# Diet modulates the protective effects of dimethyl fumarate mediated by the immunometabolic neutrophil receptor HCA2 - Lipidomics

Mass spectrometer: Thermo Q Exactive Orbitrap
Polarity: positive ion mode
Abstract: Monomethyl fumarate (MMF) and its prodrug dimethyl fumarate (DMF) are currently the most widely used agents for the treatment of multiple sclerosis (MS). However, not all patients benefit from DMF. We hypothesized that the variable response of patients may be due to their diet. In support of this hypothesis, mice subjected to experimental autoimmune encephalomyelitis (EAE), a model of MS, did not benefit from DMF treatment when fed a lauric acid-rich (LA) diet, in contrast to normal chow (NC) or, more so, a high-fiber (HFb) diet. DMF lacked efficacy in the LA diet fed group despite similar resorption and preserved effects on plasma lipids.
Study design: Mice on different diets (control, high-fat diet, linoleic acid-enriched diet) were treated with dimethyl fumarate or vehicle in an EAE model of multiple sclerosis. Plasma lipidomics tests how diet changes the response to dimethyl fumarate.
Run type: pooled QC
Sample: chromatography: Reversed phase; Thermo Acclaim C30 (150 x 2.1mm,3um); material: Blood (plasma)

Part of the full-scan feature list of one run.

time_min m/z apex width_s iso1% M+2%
1.55 361.2323 2.0e5 9 - -
1.55 871.3343 1.3e5 12 - -
1.55 343.0437 1.3e5 13 - -
1.59 350.1475 1.6e6 10 24 -
1.59 512.3314 1.4e6 9 25 -
1.59 389.1553 1.2e6 13 - -
1.59 279.0918 1.1e6 9 - -
1.59 335.1465 7.4e5 12 19 -
1.59 501.2859 6.2e5 10 - -
1.59 405.1281 4.4e5 13 - -
1.59 536.3315 3.4e5 17 - -
1.59 464.2802 2.9e5 10 - -
1.59 1326.1681 2.8e5 13 - -
1.59 1018.1114 2.7e5 22 - -
1.59 372.1294 2.4e5 9 - -
1.59 478.1946 1.8e5 10 - -
1.59 310.2331 1.4e5 12 - -
1.63 302.1477 2.8e6 10 21 -
1.63 289.1050 1.7e6 12 15 -
1.63 353.2273 9.2e5 16 19 -
1.63 952.1669 2.7e5 24 55 -
1.63 369.2012 2.6e5 12 - -
1.63 552.3258 2.1e5 10 - -
1.63 363.1779 1.9e5 8 - -
1.63 534.3149 1.9e5 9 - -
1.63 1040.0939 1.8e5 20 - -
1.63 605.1216 1.4e5 9 - -
1.63 1078.0439 1.4e5 13 - -
1.63 1035.0842 1.2e5 21 - -
1.66 582.1963 7.4e5 10 33 93
1.66 974.1489 4.5e5 25 61 -
1.66 264.1940 4.4e5 9 - -
1.66 349.0152 4.3e5 25 - -
1.66 538.3470 3.5e5 12 36 -
1.66 997.1342 3.1e5 16 - -
1.66 349.1389 2.9e5 8 - -
1.66 439.2748 1.9e5 11 - -
1.66 1056.0618 1.9e5 17 - -
1.66 518.3211 1.7e5 10 - -
1.66 991.1175 1.7e5 18 - -
1.66 1310.1979 1.6e5 10 - -
1.66 299.1808 1.6e5 9 - -
1.66 1320.1502 1.5e5 13 - -
1.66 349.1622 1.5e5 10 - -
1.66 704.2954 1.4e5 14 - -
1.66 346.0179 1.4e5 50 - -
1.66 295.0711 1.3e5 9 - -
1.66 652.1336 1.2e5 17 - -
1.66 754.4757 1.2e5 22 - -
1.68 316.1633 2.3e6 10 17 -
1.68 333.1647 3.3e5 8 - -
1.68 1012.0990 2.7e5 22 - -
1.68 301.0961 2.5e5 8 - -
1.68 560.3308 2.1e5 12 - -
1.68 1341.1289 2.1e5 14 73 -
1.68 586.1908 2.1e5 13 - -
1.68 1348.1464 1.8e5 16 - -
1.68 552.2304 1.8e5 15 - -
1.68 663.4495 1.7e5 14 - -
1.68 983.0958 1.6e5 22 - -
1.68 435.2113 1.4e5 12 - -
1.68 1332.1789 1.4e5 8 - -
1.68 761.3229 1.3e5 10 - -
1.68 415.2085 1.2e5 12 - -
1.68 690.0813 1.2e5 13 - -
1.72 303.1206 3.9e5 8 - -
1.72 583.2509 2.2e5 11 - -
1.72 366.1244 1.8e5 10 - -
1.72 419.2375 1.8e5 6 - -
1.72 1049.0425 1.7e5 39 90 -
1.72 1357.0960 1.5e5 14 - -
1.74 344.2772 6.7e5 10 - -
1.74 343.2932 5.6e5 10 - -
1.74 409.2533 5.4e5 12 27 -
1.74 698.0254 4.0e5 46 - -
1.74 996.1308 3.8e5 24 - -
1.74 990.1154 2.7e5 17 - -
1.74 1034.0800 2.7e5 17 - -
1.74 1028.0643 2.5e5 26 - -
1.74 753.4712 2.4e5 22 - -
1.74 1005.0773 2.4e5 29 60 -
1.74 542.3204 2.0e5 4 - -
1.74 1027.0608 1.9e5 44 - -
1.74 1043.0272 1.6e5 15 - -
1.74 1072.0297 1.3e5 37 - -
1.74 1379.0790 1.3e5 10 - -
1.74 968.1334 1.2e5 20 - -
1.74 337.1023 1.1e5 10 - -
1.76 704.0423 4.4e5 49 - -
1.76 425.2270 3.2e5 12 - -
1.76 720.0088 3.2e5 47 - -
1.76 379.1281 2.1e5 10 - -
1.76 726.0242 2.0e5 55 - -
1.76 636.1611 1.7e5 11 - -
1.76 645.2880 1.5e5 10 32 -
1.76 365.2751 1.3e5 7 - -
1.78 462.2560 6.9e5 11 23 -
1.78 676.1958 4.1e5 10 31 53
1.78 358.1989 3.1e5 10 - -
1.78 478.2302 1.7e5 11 - -
1.78 687.2984 1.5e5 15 - -
1.78 411.2693 1.4e5 22 - -
1.80 674.1988 2.9e5 11 28 -
1.80 422.2637 2.2e5 10 23 -
1.80 635.1547 1.7e5 11 - -
1.83 480.2101 2.0e5 13 46 -
1.85 453.1925 3.6e5 10 29 -
1.85 540.3627 2.2e5 12 38 -
1.85 679.4350 1.6e5 29 - -
1.85 399.1476 1.4e5 12 - -
1.88 347.0154 3.4e5 50 - -
1.88 370.2927 2.9e5 11 25 -
1.88 741.9908 1.9e5 51 - -
1.91 655.2723 3.7e5 21 40 -
1.91 713.9962 1.6e5 40 39 49
1.93 351.1909 3.4e5 9 17 -
1.93 466.2898 2.7e5 12 32 -
1.93 415.2022 1.9e5 8 - -
1.93 534.3158 1.8e5 11 35 -
1.93 337.2328 1.2e5 13 - -
1.96 335.2170 8.4e5 10 22 -
1.96 484.2512 2.1e5 10 23 -
1.96 489.2067 1.6e5 10 - -
1.96 768.1980 1.3e5 13 35 79
1.96 413.2848 1.2e5 10 - -
1.99 439.2751 1.4e6 10 - -
2.05 478.3191 1.3e5 16 40 -
2.12 305.2456 2.4e5 11 23 -
2.15 735.9783 1.7e5 49 - -
2.15 514.2892 1.2e5 16 - -
2.17 566.3217 4.9e5 12 - -
2.17 757.9598 1.6e5 51 - -
2.20 542.3216 3.5e6 10 31 6
2.20 455.2703 1.5e6 10 32 4
2.20 372.3088 9.1e5 9 23 -
2.20 564.3033 4.1e5 12 35 -
2.20 394.3294 4.1e5 10 24 -
2.20 389.9709 4.1e5 47 - -
2.20 454.1712 1.6e5 21 - -
2.20 269.1999 1.3e5 9 - -
2.22 492.3064 3.6e5 22 32 -
2.22 371.3247 2.4e5 9 29 -
2.22 318.2385 2.1e5 18 - -
2.22 268.2620 1.4e5 8 - -
2.24 383.2019 3.8e5 11 23 -
2.24 756.9531 2.7e5 45 - -
2.24 712.9896 1.9e5 49 - -
2.27 540.3035 1.1e6 14 34 -
2.27 500.3110 3.0e5 12 40 -
2.27 881.0463 1.8e5 8 - -
2.27 399.1759 1.2e5 10 - -
2.30 450.2955 9.0e5 13 26 -
2.30 506.2619 4.3e5 13 - -
2.30 481.2302 4.0e5 11 23 -
2.30 739.4934 3.8e5 15 46 18
2.30 556.2773 2.0e5 13 33 56
2.30 925.8269 1.6e5 8 - -
2.33 490.2881 2.8e6 13 26 -
2.33 431.2146 7.1e5 13 24 -
2.33 835.2887 2.4e5 9 - -
2.33 603.2900 1.9e5 10 - -
2.33 621.3002 1.6e5 11 - -
2.33 969.5977 1.6e5 8 - -
2.33 299.0604 1.6e5 10 - -
2.33 857.2697 1.6e5 9 - -
2.33 825.1816 1.1e5 8 - -
2.35 398.3242 5.3e5 10 - -
2.35 471.2650 3.7e5 10 - -
2.35 411.0915 3.4e5 8 - -
2.35 506.3216 3.1e5 11 - -
2.35 854.5309 1.8e5 8 - -
2.35 903.3087 1.6e5 6 - -
2.35 943.2545 1.5e5 9 - -
2.35 530.3211 1.2e5 8 - -
2.35 848.2772 1.2e5 6 - -
2.38 936.3245 2.8e5 8 - -
2.38 881.5496 2.3e5 4 - -
2.38 870.7946 2.2e5 6 - -
2.38 457.9581 1.6e5 18 - -
2.38 810.8413 1.3e5 8 - -
2.38 341.1067 1.2e5 10 - -
2.40 913.3359 3.1e5 5 - -
2.40 777.9877 2.3e5 6 - -
2.44 516.3035 4.4e6 13 31 -
2.44 476.3107 1.7e6 11 22 -
2.44 531.2453 1.4e6 12 36 -
2.44 457.2301 1.3e6 12 - -
2.44 606.2922 1.3e6 12 40 -
2.44 532.2771 6.4e5 12 - -
2.44 913.5677 4.5e5 8 - -
2.44 1011.6346 3.5e5 6 - -
2.46 550.3260 1.5e6 12 53 -
2.46 1083.6314 1.0e6 9 45 -
2.46 987.6368 8.2e5 6 - -
2.46 935.3182 6.6e5 9 - -
2.46 1009.6175 5.4e5 8 - -
2.46 1157.6491 4.6e5 10 - -
2.46 448.3393 4.0e5 9 - -
2.46 767.4829 3.4e5 10 - -
2.46 256.2982 3.3e5 24 - -
